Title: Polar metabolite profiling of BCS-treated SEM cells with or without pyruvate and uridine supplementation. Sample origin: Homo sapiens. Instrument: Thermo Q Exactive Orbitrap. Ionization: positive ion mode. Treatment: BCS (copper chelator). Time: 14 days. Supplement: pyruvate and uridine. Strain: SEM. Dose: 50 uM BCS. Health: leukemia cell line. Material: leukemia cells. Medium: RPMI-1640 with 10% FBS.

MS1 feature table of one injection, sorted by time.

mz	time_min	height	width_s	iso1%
279.179	4.14	5.6e4	20	-
213.148	4.14	4.7e4	25	-
491.981	4.16	3.2e5	89	-
843.937	4.16	1.1e5	56	-
151.086	4.16	7.6e4	57	-
144.174	4.16	5.8e4	26	-
118.065	4.16	4.8e4	9	-
133.101	4.16	4.7e4	22	-
81.044	4.16	4.7e4	22	-
832.234	4.16	4.4e4	20	-
175.015	4.16	4.1e4	18	-
328.108	4.16	3.9e4	15	-
240.152	4.16	3.8e4	23	-
354.246	4.18	5.0e4	13	-
581.007	4.18	4.3e4	12	-
137.070	4.18	4.1e4	26	-
294.205	4.18	3.9e4	10	-
112.039	4.21	6.8e4	16	-
430.946	4.21	5.9e4	32	-
116.143	4.21	5.7e4	34	-
185.164	4.21	5.1e4	29	-
230.174	4.21	4.6e4	31	-
842.942	4.23	1.3e5	59	-
289.091	4.23	1.2e5	12	-
396.959	4.23	9.9e4	60	-
114.055	4.23	8.1e4	25	-
90.546	4.23	5.9e4	67	-
254.107	4.23	4.2e4	13	-
215.102	4.23	4.1e4	7	-
172.206	4.23	3.8e4	12	-
446.001	4.26	2.0e5	37	-
870.938	4.26	4.9e4	34	-
403.117	4.26	4.8e4	16	-
120.068	4.26	3.8e4	16	-
174.076	4.28	2.0e5	19	-
335.104	4.28	1.6e5	29	-
157.097	4.28	1.2e5	34	-
339.343	4.28	1.0e5	76	-
602.018	4.28	5.6e4	15	-
257.062	4.28	5.5e4	22	-
